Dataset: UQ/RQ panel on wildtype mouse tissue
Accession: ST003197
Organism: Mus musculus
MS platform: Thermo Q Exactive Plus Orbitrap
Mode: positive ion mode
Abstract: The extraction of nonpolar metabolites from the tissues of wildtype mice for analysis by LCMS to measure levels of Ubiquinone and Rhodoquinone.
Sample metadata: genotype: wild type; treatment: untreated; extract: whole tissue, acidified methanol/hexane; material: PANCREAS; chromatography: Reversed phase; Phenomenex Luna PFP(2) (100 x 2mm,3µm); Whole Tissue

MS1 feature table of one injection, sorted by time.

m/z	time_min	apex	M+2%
677.473	9.23	1.5e4	-
937.727	9.23	2.7e4	-
885.699	9.23	2.6e4	-
879.606	9.23	2.5e4	-
917.711	9.23	2.3e4	-
933.693	9.23	2.3e4	-
912.723	9.23	2.3e4	-
693.465	9.23	1.7e4	-
905.646	9.23	1.6e4	-
915.703	9.23	1.6e4	-
923.776	9.23	1.9e4	-
796.523	9.23	1.8e4	-
789.632	9.24	1.7e4	-
727.469	9.24	1.6e4	-
638.604	9.24	1.5e4	-
642.511	9.24	1.8e4	-
898.753	9.24	1.7e4	-
738.511	9.24	1.6e4	-
792.554	9.25	1.7e4	-
734.566	9.25	1.6e4	-
774.446	9.25	2.0e4	-
917.709	9.26	2.0e4	-
923.751	9.26	1.7e4	-
908.678	9.27	1.7e4	-
936.719	9.27	1.9e4	-
818.451	9.27	1.7e4	-
892.692	9.27	1.7e4	-
918.709	9.27	1.5e4	-
833.581	9.28	1.6e4	-
814.655	9.28	1.5e4	-
871.717	9.28	1.6e4	-
871.732	9.28	1.6e4	-
661.498	9.29	1.6e4	-
819.600	9.29	1.8e4	-
845.625	9.30	1.5e4	-
732.553	9.30	1.5e4	-
897.739	9.30	3.4e4	-
923.777	9.30	2.5e4	-
922.746	9.30	2.2e4	-
868.706	9.30	1.9e4	-
870.716	9.30	1.8e4	-
908.690	9.30	1.6e4	-
809.585	9.30	2.2e4	-
638.605	9.30	1.6e4	-
753.507	9.30	1.5e4	-
748.540	9.30	1.7e4	-
757.459	9.30	1.7e4	-
774.433	9.32	2.0e4	-
819.595	9.32	2.0e4	-
631.546	9.32	1.9e4	-
836.580	9.32	1.5e4	-
789.630	9.32	1.5e4	-
649.442	9.34	1.9e4	-
905.641	9.34	1.6e4	-
792.550	9.34	1.6e4	-
737.552	9.34	2.5e4	-
727.462	9.34	1.6e4	-
748.533	9.34	1.6e4	-
679.482	9.35	2.0e4	-
732.546	9.35	1.6e4	-
939.742	9.36	1.6e4	-
744.571	9.37	1.5e4	-
621.436	9.37	2.6e4	-
614.490	9.37	1.6e4	-
677.480	9.37	1.5e4	-
908.687	9.38	1.5e4	-
923.773	9.39	1.6e4	-
804.564	9.39	1.5e4	-
716.553	9.39	1.8e4	-
819.600	9.42	1.6e4	-
631.545	9.42	2.0e4	-
757.451	9.42	1.8e4	-
913.730	9.42	1.7e4	-
861.492	9.42	1.7e4	-
832.593	9.42	1.6e4	-
734.568	9.42	1.5e4	-
744.566	9.42	1.7e4	-
933.688	9.42	2.2e4	-
774.449	9.42	2.2e4	-
649.442	9.42	1.8e4	-
881.655	9.42	1.7e4	-
908.675	9.42	1.6e4	-
796.522	9.43	1.6e4	-
748.543	9.43	1.6e4	-
738.512	9.43	1.6e4	-
666.638	9.43	1.5e4	-
635.463	9.44	2.0e4	-
643.368	9.45	1.6e4	-
819.598	9.45	1.7e4	-
693.467	9.45	1.7e4	-
836.579	9.45	1.6e4	-
883.686	9.45	2.1e4	-
879.610	9.46	1.8e4	-
738.513	9.46	1.8e4	-
915.703	9.47	1.6e4	-
935.718	9.48	2.5e4	-
891.694	9.48	2.3e4	-
649.447	9.48	1.9e4	-
614.492	9.48	1.7e4	-
757.458	9.48	1.6e4	-
917.707	9.48	2.1e4	-
605.418	9.48	1.9e4	-
774.433	9.49	2.1e4	-
658.512	9.50	1.6e4	-
642.511	9.50	1.6e4	-
638.605	9.50	1.5e4	-
748.534	9.50	1.7e4	-
923.778	9.51	2.0e4	-
898.744	9.51	1.7e4	-
936.714	9.51	1.6e4	-
908.686	9.51	1.8e4	-
881.655	9.51	1.6e4	-
886.701	9.51	1.5e4	-
812.617	9.52	1.5e4	-
835.573	9.53	2.7e4	-
631.545	9.53	1.9e4	-
905.629	9.53	1.5e4	-
907.672	9.53	3.1e4	-
632.645	9.53	2.0e4	-
922.753	9.53	1.9e4	-
910.703	9.54	2.6e4	-
933.696	9.54	2.1e4	-
923.752	9.54	1.8e4	-
868.706	9.54	1.7e4	-
939.751	9.54	1.6e4	-
614.492	9.54	1.5e4	-
751.529	9.54	1.5e4	-
723.511	9.54	2.4e4	-
891.690	9.54	2.3e4	-
913.720	9.54	2.1e4	-
836.578	9.54	1.6e4	-
614.484	9.54	1.9e4	-
917.710	9.54	2.2e4	-
922.746	9.54	2.2e4	-
774.432	9.54	2.1e4	-
923.778	9.54	1.9e4	-
905.641	9.54	1.6e4	-
679.481	9.55	2.2e4	-
621.439	9.56	2.8e4	-
635.464	9.56	1.8e4	-
748.542	9.56	1.5e4	-
937.728	9.57	2.1e4	-
939.746	9.57	1.5e4	-
908.679	9.57	1.5e4	-
892.695	9.57	1.6e4	-
781.551	9.58	1.6e4	-
933.690	9.59	1.6e4	-
737.545	9.59	1.9e4	-
774.447	9.60	2.1e4	-
757.462	9.60	1.5e4	-
610.613	9.60	3.0e4	-
686.405	9.61	3.7e4	-
912.720	9.61	2.3e4	-
819.601	9.61	2.0e4	-
939.740	9.61	1.8e4	-
905.639	9.61	1.7e4	-
793.578	9.61	1.7e4	-
908.685	9.61	1.6e4	-
836.583	9.61	1.6e4	-
891.692	9.61	2.3e4	-
631.548	9.61	1.7e4	-
737.552	9.62	2.2e4	-
639.416	9.62	1.6e4	-
918.702	9.62	1.5e4	-
879.606	9.63	2.3e4	-
884.690	9.63	2.0e4	-
898.752	9.63	1.7e4	-
881.648	9.63	1.6e4	-
774.434	9.63	1.7e4	-
744.570	9.63	1.6e4	-
796.523	9.63	1.5e4	-
649.441	9.63	2.0e4	-
679.480	9.64	2.0e4	-
923.777	9.64	2.1e4	-
614.483	9.64	1.6e4	-
882.662	9.64	1.5e4	-
727.464	9.65	1.5e4	-
868.704	9.65	1.5e4	-
658.509	9.65	1.5e4	-
910.702	9.66	2.2e4	-
908.684	9.66	1.8e4	-
891.699	9.66	1.9e4	-
912.718	9.66	1.7e4	-
744.573	9.67	1.6e4	-
796.523	9.68	1.6e4	-
686.407	9.68	2.9e4	-
923.780	9.68	1.6e4	-
614.487	9.69	1.7e4	-
833.589	9.70	3.7e4	-
608.388	9.70	2.1e4	-
611.632	9.70	2.9e4	-
805.585	9.70	2.8e4	-
775.551	9.70	2.7e4	-
652.425	9.70	1.8e4	-
630.630	9.70	1.7e4	-
688.517	9.70	1.7e4	-
716.530	9.70	3.8e4	-
877.472	9.70	3.7e4	-
858.435	9.70	3.6e4	-
869.457	9.70	2.9e4	-
